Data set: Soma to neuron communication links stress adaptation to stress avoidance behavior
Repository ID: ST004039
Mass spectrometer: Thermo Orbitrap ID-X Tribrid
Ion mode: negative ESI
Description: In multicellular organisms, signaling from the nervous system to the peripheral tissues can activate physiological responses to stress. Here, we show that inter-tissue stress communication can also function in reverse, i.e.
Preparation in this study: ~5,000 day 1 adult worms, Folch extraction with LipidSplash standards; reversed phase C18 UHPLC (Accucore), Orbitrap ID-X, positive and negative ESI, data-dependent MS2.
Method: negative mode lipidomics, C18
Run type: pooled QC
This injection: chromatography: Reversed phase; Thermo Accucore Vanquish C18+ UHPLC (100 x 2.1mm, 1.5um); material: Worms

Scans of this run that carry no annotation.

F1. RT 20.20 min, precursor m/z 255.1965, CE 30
255.123 1
255.199 6
255.233 100

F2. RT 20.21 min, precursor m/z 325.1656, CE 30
96.904 41
325.168 100

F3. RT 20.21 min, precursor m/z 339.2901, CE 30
107.907 10
198.000 11
283.068 11
295.314 12
339.288 100

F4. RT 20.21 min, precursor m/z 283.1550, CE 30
283.199 1
283.264 100

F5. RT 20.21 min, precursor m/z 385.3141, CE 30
54.039 30
59.014 41
91.022 35
151.026 31
369.283 100
385.311 59

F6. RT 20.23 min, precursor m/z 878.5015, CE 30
135.971 65
447.404 67
479.481 100
622.580 83

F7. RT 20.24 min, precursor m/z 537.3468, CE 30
59.014 100
322.250 35
322.868 33
477.326 81

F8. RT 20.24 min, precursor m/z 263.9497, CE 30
100.844 92
141.386 99
152.283 98
168.906 92
178.160 91
186.554 100
209.929 95

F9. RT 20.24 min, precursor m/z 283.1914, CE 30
283.199 1
283.264 100

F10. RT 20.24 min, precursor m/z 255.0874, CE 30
255.199 5
255.233 100

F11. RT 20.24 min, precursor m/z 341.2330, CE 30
68.996 21
92.979 16
106.011 15
106.020 16
112.985 100
239.044 27
265.803 18
304.218 17
335.820 18
341.232 28

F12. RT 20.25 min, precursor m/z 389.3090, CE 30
59.014 100
369.284 2

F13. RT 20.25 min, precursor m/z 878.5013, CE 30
101.254 85
124.012 90
558.952 100

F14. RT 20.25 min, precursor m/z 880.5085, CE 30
138.077 39
187.293 47
281.250 100

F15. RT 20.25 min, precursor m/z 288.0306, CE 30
59.014 100
185.962 6
203.973 10
227.973 13
228.981 4

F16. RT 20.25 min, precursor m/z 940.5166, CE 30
121.029 100
122.033 3
123.464 1
819.684 1

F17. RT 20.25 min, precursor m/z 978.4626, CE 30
158.916 12
158.976 100
304.180 14
885.648 16

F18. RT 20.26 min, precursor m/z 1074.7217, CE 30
195.056 3
255.199 5
255.233 100
256.236 5
281.253 3
388.740 3
561.241 2

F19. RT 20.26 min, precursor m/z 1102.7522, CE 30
281.248 2
283.223 3
283.264 100
284.269 7
709.915 2
781.783 2

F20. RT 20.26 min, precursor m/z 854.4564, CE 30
108.350 68
148.389 71
214.226 100
314.403 63

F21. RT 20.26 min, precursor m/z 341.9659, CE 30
61.988 15
68.996 23
112.985 100
148.049 15
201.944 12

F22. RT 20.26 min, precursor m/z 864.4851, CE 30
103.036 82
133.827 93
183.406 79
357.679 100
435.598 81

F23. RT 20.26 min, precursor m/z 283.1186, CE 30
282.253 1
283.199 1
283.264 100
283.347 1

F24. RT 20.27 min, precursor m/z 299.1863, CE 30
59.014 88
217.004 100

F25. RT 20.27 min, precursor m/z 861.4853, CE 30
114.126 86
118.153 85
150.892 85
363.158 94
695.097 100

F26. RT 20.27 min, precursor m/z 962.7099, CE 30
225.911 99
457.092 100
561.642 90
602.611 100

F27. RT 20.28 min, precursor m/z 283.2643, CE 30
283.198 1
283.264 100
283.347 1

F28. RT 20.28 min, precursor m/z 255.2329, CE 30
173.045 1
255.233 100

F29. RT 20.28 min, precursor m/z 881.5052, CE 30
99.063 57
241.218 68
281.251 100
341.833 61
541.796 57

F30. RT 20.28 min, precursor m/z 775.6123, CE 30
96.126 7
388.375 6
715.590 100
716.598 22

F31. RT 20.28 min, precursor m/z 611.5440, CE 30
86.371 96
455.834 100

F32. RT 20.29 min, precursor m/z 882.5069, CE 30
114.950 88
295.920 87
486.976 92
579.853 95
809.139 91
844.368 100

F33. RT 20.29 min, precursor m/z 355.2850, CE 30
66.120 90
69.789 91
71.709 91
103.661 100
116.785 77
240.670 77
313.029 86

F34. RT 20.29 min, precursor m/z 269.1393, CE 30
143.072 100

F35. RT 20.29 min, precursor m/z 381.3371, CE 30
66.091 23
217.004 28
241.959 25
381.338 100

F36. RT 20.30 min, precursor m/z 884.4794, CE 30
122.837 75
157.004 83
158.986 75
163.125 74
166.804 78
169.863 75
179.955 72
193.244 78
200.071 81
232.149 86
234.055 73
253.223 73
272.032 75
324.931 79
326.852 87
371.229 72
376.288 74
415.480 78
435.373 87
448.292 74
487.924 88
495.725 74
512.509 92
512.809 77
531.607 100
665.743 73
704.993 73
716.475 72

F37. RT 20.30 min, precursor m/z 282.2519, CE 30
50.723 7
87.641 6
91.398 6
92.491 6
130.410 6
142.523 6
158.077 6
282.252 100

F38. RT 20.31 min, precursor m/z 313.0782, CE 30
59.014 23
91.022 100
239.848 7

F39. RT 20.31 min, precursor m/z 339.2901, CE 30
121.030 14
339.287 100

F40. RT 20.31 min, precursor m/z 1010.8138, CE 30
267.233 50
281.249 100
282.251 11
283.264 14
295.266 35
1010.823 60

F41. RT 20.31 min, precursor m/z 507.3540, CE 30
59.014 100
81.923 23
82.493 22

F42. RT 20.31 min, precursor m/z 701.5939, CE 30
160.031 20
193.970 19
641.574 100

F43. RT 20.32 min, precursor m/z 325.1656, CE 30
260.052 100

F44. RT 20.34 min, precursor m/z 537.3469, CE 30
59.006 34
59.014 100
78.060 30
179.865 32
231.140 31
469.237 30
477.326 69
507.894 31

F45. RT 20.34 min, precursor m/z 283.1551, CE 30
283.264 100

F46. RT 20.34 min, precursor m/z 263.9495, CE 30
129.380 69
135.916 100
161.918 93

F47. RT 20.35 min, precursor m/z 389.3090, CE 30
59.014 100
369.283 2

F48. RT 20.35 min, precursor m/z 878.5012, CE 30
102.658 100
259.374 81
317.025 82

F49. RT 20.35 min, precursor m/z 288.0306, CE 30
59.014 100
185.963 6
203.973 12
227.973 17
228.004 1
228.980 4

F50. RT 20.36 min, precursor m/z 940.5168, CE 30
121.030 100
158.529 28
237.025 31
310.452 29
349.152 40

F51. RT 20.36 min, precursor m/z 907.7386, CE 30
117.078 9
219.966 10
267.232 62
281.249 100
301.222 16
